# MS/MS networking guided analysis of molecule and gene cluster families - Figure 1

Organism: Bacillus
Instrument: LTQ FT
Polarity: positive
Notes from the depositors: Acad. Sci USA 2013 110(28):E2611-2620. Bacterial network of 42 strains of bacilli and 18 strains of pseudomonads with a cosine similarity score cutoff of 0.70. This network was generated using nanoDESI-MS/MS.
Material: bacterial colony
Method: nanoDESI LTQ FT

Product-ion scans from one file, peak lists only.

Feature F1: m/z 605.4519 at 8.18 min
strong (>30%): 262.0920 586.1999 587.2524 588.2471
medium (5-30%): 263.0791 401.1432 417.8532 442.4203 443.3304 444.3171 457.1408 459.2179 475.4436 476.3449 477.2526 485.2773 486.4161 487.3126 488.2408 489.2006 490.3056 491.2319 514.3339 515.1720 532.0873 544.3088 560.3252 561.3951 562.4536 568.3192 569.3143 570.2841 574.3185 589.3496 595.6196 596.6256

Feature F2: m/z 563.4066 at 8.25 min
strong (>30%): 544.3583 545.2935 546.3143 553.5908
medium (5-30%): 293.3247 393.3421 397.3121 400.1086 401.1894 408.3466 415.2598 416.3769 430.5270 431.3307 433.1937 434.2312 435.1294 443.3417 445.3016 447.3811 448.2566 449.2260 461.4219 472.3598 473.3252 500.3120 503.4030 518.2963 519.2933 520.4733 526.3521 527.2636 528.4141 532.3013 534.3367 554.4994

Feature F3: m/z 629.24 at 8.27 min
strong (>30%): 354.3847 426.1199 610.2572 611.2722 612.2148
medium (5-30%): 304.2631 305.0276 426.8244 466.1569 467.2810 481.1094 482.3174 497.2125 498.4583 499.2689 501.2580 508.2149 509.4511 511.3118 515.3004 516.3293 538.2827 539.2347 543.2341 544.1326 568.3965 570.4301 580.8415 582.1321 584.2751 585.3857 586.1860 592.4485 593.3807 619.4915 620.4532

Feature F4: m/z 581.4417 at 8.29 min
strong (>30%): 560.3125 561.3189 562.2993
medium (5-30%): 237.1294 398.3864 413.2448 415.3297 416.3000 417.2835 431.2240 432.2295 433.2812 446.3576 447.1621 449.3255 450.2253 451.3431 459.2573 460.3243 461.3717 463.4479 464.2816 465.3217 467.4565 481.3755 488.3713 516.7809 533.0651 534.2905 535.3570 536.3818 542.3461 543.4483 563.2382 569.6325 570.5395

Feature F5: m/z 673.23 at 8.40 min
strong (>30%): 654.3551 655.3538 656.4278
medium (5-30%): 330.1339 467.3639 505.1189 509.1830 510.2868 511.2971 526.1575 527.3002 541.2084 543.2299 544.1729 545.2867 555.6908 557.4967 558.3431 559.3751 581.9652 583.1287 584.2711 600.0277 610.1992 612.3494 615.3895 627.0239 628.2098 629.3744 630.2824 636.1618 637.4413 642.3477 657.3981 662.9471 664.1844

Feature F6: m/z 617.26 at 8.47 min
strong (>30%): 557.2506 558.2931 572.4801 598.3407 599.3042 600.2911
medium (5-30%): 274.1808 275.1239 436.1324 454.4985 469.3387 470.3262 484.1756 485.2875 486.3325 487.2597 489.2847 497.3676 499.2990 501.3160 502.3874 503.2992 504.3866 527.2645 543.1597 554.5349 559.1780 563.3754 573.3762 574.3660 580.2807 581.3356 601.4723 607.1599 608.1989 609.1698

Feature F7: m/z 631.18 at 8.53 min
strong (>30%): 426.8305 612.3475 613.3199 614.3229
medium (5-30%): 288.2090 354.2722 426.0524 428.0264 468.3802 469.3394 483.1151 484.2457 485.3053 497.2733 498.2139 499.2029 500.3157 501.3645 502.2395 503.4909 510.1404 513.1066 516.2104 532.2739 540.1720 570.4009 585.6483 586.5117 587.4093 588.5777 594.1431 595.2240 600.1130 615.2741 620.7382 621.4547

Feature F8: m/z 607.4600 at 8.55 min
strong (>30%): 265.1408 588.2383 589.3196 590.3577
medium (5-30%): 264.1989 435.4342 444.2664 445.2374 446.2827 460.2255 461.1628 469.4903 477.1884 478.3835 486.3720 487.2442 491.2562 492.3127 493.5815 494.3939 495.2808 507.8312 517.1931 534.1266 546.3297 561.2068 562.2553 563.3164 564.2661 570.1680 576.1857 577.2689 591.4010 597.1665 597.9494 599.2348

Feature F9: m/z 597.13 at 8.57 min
strong (>30%): 553.3134 578.3277 579.3754
medium (5-30%): 417.2638 425.3006 434.0613 435.1690 436.2498 449.2356 464.2211 465.1537 466.1951 467.1896 468.1844 469.1755 477.1674 479.2021 480.3307 481.2424 482.1609 483.3119 484.3473 506.1777 507.2730 515.2772 523.0667 524.0898 528.2881 535.5632 538.3802 551.1348 552.2357 560.3558 580.3096 587.0940 588.1444

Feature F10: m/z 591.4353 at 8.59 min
strong (>30%): 574.2628 575.2690 576.2865
medium (5-30%): 249.0879 250.1068 365.3014 394.0916 429.2697 430.3612 431.2525 437.2806 445.1021 446.1271 447.2055 460.4775 462.2518 463.2857 464.3014 465.3791 473.2908 476.3924 477.3777 478.5114 479.3374 480.3261 495.2007 502.1606 508.7357 547.4193 548.3381 549.3015 556.3685 557.3712 577.3425 583.4996 584.5132

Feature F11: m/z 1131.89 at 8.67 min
strong (>30%): 1013.4331 1014.3225 1071.1246 1112.3793 1113.3789 1114.5592
medium (5-30%): 400.3286 489.2618 621.3909 727.2509 741.2201 807.3510 808.2278 809.0479 838.1031 851.6727 910.0935 928.5728 932.9817 971.3959 976.3196 993.5656 997.9778 1000.3319 1002.7708 1007.3943 1031.2097 1034.0302 1041.0348 1063.8352 1068.4630 1072.1467 1075.6121 1079.9883 1084.6639 1087.1995

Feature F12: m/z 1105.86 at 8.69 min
strong (>30%): 1029.4296 1030.5116 1086.6971 1088.0557 1089.9583
medium (5-30%): 439.0290 623.3164 631.3365 666.5677 687.4347 706.2993 749.6763 781.0888 826.6699 851.2332 853.1437 854.1749 885.5394 914.4749 944.4305 950.1947 958.4498 978.1124 984.9324 992.9713 1004.6899 1018.6541 1031.3821 1032.5502 1034.3348 1042.6134 1044.6364 1045.6750 1057.4619 1069.4576 1078.5231

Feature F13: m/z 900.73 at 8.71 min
strong (>30%): 645.5204 726.4558 772.4307 855.5367 856.5267 882.5409 883.4445 884.3923
medium (5-30%): 434.3547 598.3765 626.4954 631.3558 632.5608 644.7993 646.4330 657.5035 727.5127 728.5510 753.3392 754.5352 755.5537 770.6196 771.7384 773.5912 781.3646 811.5986 825.1575 828.6584 837.8186 838.7440 857.6438 865.3649 869.5764 870.5439 881.4840 890.5863

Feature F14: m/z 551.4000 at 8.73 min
strong (>30%): 208.0055 532.2382 533.2546 534.2554
medium (5-30%): 209.1346 388.2058 389.2640 403.4417 404.4279 405.3625 419.2409 420.3462 422.1601 423.1848 431.2657 434.3166 435.2396 436.2672 437.3877 438.2715 454.3897 461.0544 462.1213 476.0455 492.2208 494.0913 497.2902 506.2401 507.2426 508.2390 514.2644 515.3039 535.3545 541.0513 542.1182 543.0706

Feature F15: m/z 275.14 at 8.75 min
strong (>30%): 156.1293 157.0782 175.1062 256.2104 257.2191
medium (5-30%): 118.0560 140.1096 154.0784 158.1199 184.0782 185.1337 186.1051 190.8458 199.2204 205.7858 212.1780 214.1246 215.1976 228.0991 229.1556 230.2926 238.1462 239.2650 240.2370 258.1535 259.2102 265.1909 265.8328
weak (<5%): 201.1605 206.8967 211.1443 213.2049 233.1768 246.2310 251.7399 266.7883

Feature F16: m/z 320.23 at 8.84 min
strong (>30%): 204.1921 261.1795 301.2244 302.1995 303.2798
medium (5-30%): 159.1323 167.0656 186.1689 191.9948 205.1955 208.1704 211.1597 229.1661 230.1156 231.1567 245.1923 246.1771 260.1701 262.1787 273.1979 274.2120 275.2729 283.2434 284.1456 304.2548
weak (<5%): 175.1914 188.1043 199.1774 206.2047 221.2521 232.2366 244.2641 256.1340 258.2318 276.1897 278.3082

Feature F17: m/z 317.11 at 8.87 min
strong (>30%): 196.1822 282.3121 298.1842 299.1917
medium (5-30%): 129.1093 143.1082 146.9841 175.1710 184.1640 185.1803 197.1686 199.1230 201.0782 203.1862 217.1878 226.0680 227.1171 228.0853 236.1544 245.2332 254.2967 256.1788 257.1217 272.0970 274.1941 280.1502 281.2761 300.1436 308.1797 310.2549
weak (<5%): 118.1368 169.2204 229.2751 255.1387 273.1665 301.0915

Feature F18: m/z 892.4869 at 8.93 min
strong (>30%): 609.3160 610.4503 875.4691 876.4592
medium (5-30%): 412.2581 464.3491 465.4289 481.2836 482.2477 565.4521 592.4430 593.3655 619.4303 747.4802 848.4495 857.4731 858.4762 874.6776 877.4988
weak (<5%): 335.2647 336.2097 413.3297 445.3292 509.2051 552.4555 553.4556 575.3755 591.4211 611.3496 618.2618 729.3956 746.2019 765.3894 766.3822 831.4017 849.4375

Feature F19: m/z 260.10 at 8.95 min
strong (>30%): 129.1103 147.0954 241.1859 242.1808 243.2697
medium (5-30%): 127.1302 140.0836 144.1837 197.2075 213.1844 214.2630 216.1482 223.2568 224.2137 225.2098
weak (<5%): 116.1229 158.1783 159.0913 185.1655 186.0927 187.0200 192.1605 195.1489 198.1369 200.2048 201.1757 202.8846 211.2296 212.2672 216.8878 236.8151

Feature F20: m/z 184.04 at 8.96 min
strong (>30%): 165.0347 166.0465
medium (5-30%): 138.1189 140.1648 141.8672 147.0681 155.0589 167.1455
weak (<5%): 73.0822 86.1068 112.0787 123.1359 128.9858 152.1240 153.9827 160.9130 175.1641

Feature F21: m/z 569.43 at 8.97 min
strong (>30%): 550.3102 551.3176 552.3436
medium (5-30%): 226.2287 394.4133 405.3515 406.3145 407.3067 415.1301 419.0666 421.2386 422.3627 436.2187 437.1938 439.3498 440.2422 449.2315 450.4567 453.2694 454.1952 455.1898 456.2682 470.1880 479.1032 508.2936 509.2542 524.3047 525.2979 526.3903 532.4451 533.4496 534.3539 535.3413 538.5000 556.4202 559.8365

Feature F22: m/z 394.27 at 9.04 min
strong (>30%): 305.2518 375.2430 376.1666 377.1516
medium (5-30%): 156.2049 229.1591 232.1094 245.9061 248.1859 249.1273 251.2369 261.3134 262.2101 279.1357 281.2258 282.1765 290.2483 294.3656 297.2711 303.2820 304.1231 322.2296 333.3249 334.3499 335.0883 347.2564 348.2019 349.1963 350.2194 351.2715 357.2444 358.1767 359.2540 378.2467 384.3882 386.4543

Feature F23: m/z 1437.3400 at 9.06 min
strong (>30%): 1241.3069 1242.5908 1257.3678 1263.2946 1317.2408 1319.2169 1419.4021
medium (5-30%): 689.4351 768.7198 769.6599 826.2200 931.4968 954.9586 1098.4161 1157.4860 1175.2909 1184.0331 1191.6292 1205.3651 1217.8689 1243.7345 1256.0002 1258.3053 1259.2493 1264.2946 1265.8795 1280.3765 1301.3229 1318.1090 1355.4590 1362.9312 1375.7162 1376.5703 1400.6520 1414.2985 1420.7384

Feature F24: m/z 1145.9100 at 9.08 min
strong (>30%): 997.5021 1060.2490 1101.5441 1126.3805 1127.2762 1128.1346
medium (5-30%): 635.5789 661.7213 799.0919 821.3469 823.0508 849.3633 867.7495 871.3143 877.2008 892.9136 896.8445 914.0637 924.2833 933.5132 993.4004 998.7511 1007.7479 1015.5814 1020.5074 1027.9695 1031.4275 1049.9365 1052.9596 1071.3459 1080.5861 1083.6208 1096.5630 1100.3973 1102.6735 1105.3385

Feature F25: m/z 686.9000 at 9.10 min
strong (>30%): 564.0779 621.4667 643.3379 667.3513 668.4058 669.3580
medium (5-30%): 434.1440 457.3328 515.2910 523.1694 525.2856 527.1754 539.3557 543.3203 545.7366 554.3402 558.4185 565.1681 567.2339 568.2294 570.2982 571.3154 572.1630 596.4878 625.5273 628.4094 629.3198 640.4398 641.3058 642.4222 644.3069 649.2756 650.3870 670.2570 676.3618 677.3701

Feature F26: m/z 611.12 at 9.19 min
strong (>30%): 527.2194 543.1917 565.0253 592.2549 593.3026 594.2628 601.6723
medium (5-30%): 269.1414 283.3294 355.0768 365.3001 448.4389 449.4138 464.2192 479.3311 480.2946 482.3217 493.5410 495.3888 497.4265 498.5291 505.1577 507.5295 520.3038 521.2924 548.2998 550.3273 556.4095 566.3020 567.2848 574.3148 575.2939 579.2585 588.1068 595.2825 600.7560

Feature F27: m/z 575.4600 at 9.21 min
strong (>30%): 556.2741 557.2888 558.2988
medium (5-30%): 233.1165 299.2702 315.2018 321.3846 346.2850 347.2390 412.2426 413.2389 427.1781 428.2163 429.2185 443.2279 444.2257 445.3272 446.2999 447.2166 454.4034 455.2616 459.3820 460.2695 462.2105 485.2035 487.0307 512.2348 514.4177 515.2896 530.3638 531.4028 538.3296 539.3522 540.3476 565.5651 566.3325

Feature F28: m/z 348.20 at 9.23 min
strong (>30%): 330.2654
medium (5-30%): 185.1628 227.1942 288.2700 329.1636 331.3034 338.3982
weak (<5%): 147.1900 201.1853 216.1373 229.2894 232.1825 233.2398 234.2512 249.0851 257.1127 258.1472 259.1108 275.2401 286.9685 302.3286 303.2195 304.2606 311.2988 312.3072

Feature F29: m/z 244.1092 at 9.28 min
strong (>30%): 225.2446 226.1601 227.2072
medium (5-30%): 112.1510 130.0243 146.0804 169.1707 195.1534 203.1086 208.1481 209.1041 213.2175 228.1585 235.1437 235.7682
weak (<5%): 121.1357 155.1009 155.9358 159.2002 160.1232 176.0511 199.2428 200.2285 215.1509 222.0434

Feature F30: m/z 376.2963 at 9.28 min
strong (>30%): 285.1689 357.1508 358.2117 359.2523
medium (5-30%): 195.0919 205.1427 211.0657 213.2308 216.2238 228.2385 229.1409 230.2136 243.1513 244.1702 246.1335 247.2720 248.1724 258.2242 260.2238 261.1401 262.1832 263.2014 286.2509 305.0165 315.2068 329.3190 330.3684 331.2756 332.2828 335.7117 339.3283 340.2336 341.1741 366.0855 367.1121 368.0908

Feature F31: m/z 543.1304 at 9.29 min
strong (>30%): 381.2296 423.2895 524.3005 525.2972 526.3176 532.9341
medium (5-30%): 254.1230 333.1525 339.9225 363.2549 369.6565 380.3035 395.3238 407.4926 410.5056 412.4240 413.9208 414.9685 427.2868 428.3647 429.3495 452.2426 456.2046 480.3817 482.3678 496.3820 498.4832 499.5663 503.2406 507.3669 508.6174 512.7931 527.4832 531.1499 533.7897 534.6759

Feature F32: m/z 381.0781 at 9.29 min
strong (>30%): 362.2616 363.2456 364.2965
medium (5-30%): 192.7996 203.0493 206.9469 209.0771 210.2333 213.2530 218.1516 233.1889 253.0904 261.2215 266.2438 267.3098 281.8599 283.2546 290.0603 291.1097 297.2098 306.2499 309.3076 315.8791 320.2047 321.2336 326.3335 334.0709 336.1949 338.2621 344.2117 345.2187 350.2116 351.4342 365.3767 371.0622 371.9302

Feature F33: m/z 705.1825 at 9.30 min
strong (>30%): 543.1462 621.4739 685.4114 686.2922 687.3013 688.2830
medium (5-30%): 362.2711 363.2236 381.1901 515.9471 525.3276 539.1632 540.3059 544.3984 572.3467 576.2441 582.1263 585.0402 587.2543 590.4156 591.3635 614.4744 622.3993 630.3613 644.7106 645.3491 657.9551 659.2723 661.2332 662.3534 667.5398 668.6498 669.4548 670.6394 689.2487 695.4585

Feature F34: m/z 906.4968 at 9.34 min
strong (>30%): 609.3416 889.4789
medium (5-30%): 335.2070 412.3740 463.3204 464.3856 481.2655 552.2618 592.3271 610.3922 632.3518 760.3937 861.4999 870.5243 871.5006 887.9430 888.6235 890.5129
weak (<5%): 446.2449 465.3035 482.3318 564.4269 574.2943 591.3259 593.3195 633.4850 761.5092 778.5154 844.5809 862.4825

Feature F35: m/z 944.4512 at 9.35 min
strong (>30%): 770.4952 798.2975 816.4589 899.5433 900.5336 901.5167 926.5607 927.5457
medium (5-30%): 450.3145 519.3611 642.4730 647.3482 670.3716 671.4381 687.5088 688.5126 754.5547 771.4913 772.4854 799.4454 814.5002 815.6503 817.4977 881.6636 882.5225 883.4626 897.5740 898.7317 908.5349 909.4883 914.6034 915.5869 924.5562 925.7736 928.5077
weak (<5%): 855.4276

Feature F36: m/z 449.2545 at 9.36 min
strong (>30%): 222.9693 332.2503 381.1533 402.9706 430.2856 431.2277 432.2157
medium (5-30%): 227.2427 228.1862 268.0957 279.3364 286.2822 287.1220 288.3487 314.1411 318.1445 330.2142 331.3087 333.3597 336.3796 342.1940 359.1805 360.1797 365.2739 373.3415 389.2262 390.1858 404.1744 405.1667 406.2731 413.3315 414.3005 433.3394 438.9230 439.9431 441.0622

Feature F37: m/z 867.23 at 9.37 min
strong (>30%): 807.1989 847.4664 848.5538
medium (5-30%): 525.1761 543.3500 568.3120 687.3865 693.6127 704.8293 705.4885 706.3565 738.4099 747.3335 753.3115 767.5106 808.2318 821.2739 822.1403 849.4232 850.2926 856.7657
weak (<5%): 610.4123 632.1335 636.3857 651.5509 678.1443 703.1811 739.4209 769.1042 777.2578 779.9841 824.5133 830.6947 840.4856 851.3376 865.7262

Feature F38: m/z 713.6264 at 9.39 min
strong (>30%): 527.2048 543.1998 622.1033 694.3381 695.4203
medium (5-30%): 370.1997 438.2375 528.3870 550.3457 551.5048 556.6255 567.2162 581.1884 582.2583 583.3625 584.1964 585.2109 592.1229 597.3350 598.3121 599.2476 623.0764 650.3659 655.3356 656.3068 657.4423 667.5187 668.5427 669.5241 670.4977 677.2164 682.0891 696.4152 697.3281 702.9945 703.9535

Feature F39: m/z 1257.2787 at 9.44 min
strong (>30%): 851.3600 931.2102 1237.3928 1238.3812 1239.2711
medium (5-30%): 502.8961 585.4507 638.0877 645.5361 718.1980 734.1630 751.5439 769.2754 829.4886 858.3657 867.3480 880.0682 932.1711 933.3290 992.2280 1031.4216 1045.9834 1086.4640 1094.1240 1095.3698 1100.7203 1113.1382 1139.4766 1153.3649 1154.7059 1157.2411 1171.0276 1196.2119 1204.0840 1211.6057 1233.1237

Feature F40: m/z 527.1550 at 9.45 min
strong (>30%): 347.2424 365.1627 467.2094 509.2387
medium (5-30%): 348.2832 366.2765 468.1947 510.2865
weak (<5%): 185.1035 203.2120 305.1799 407.3714 437.2935 479.2833 508.2376 518.5515
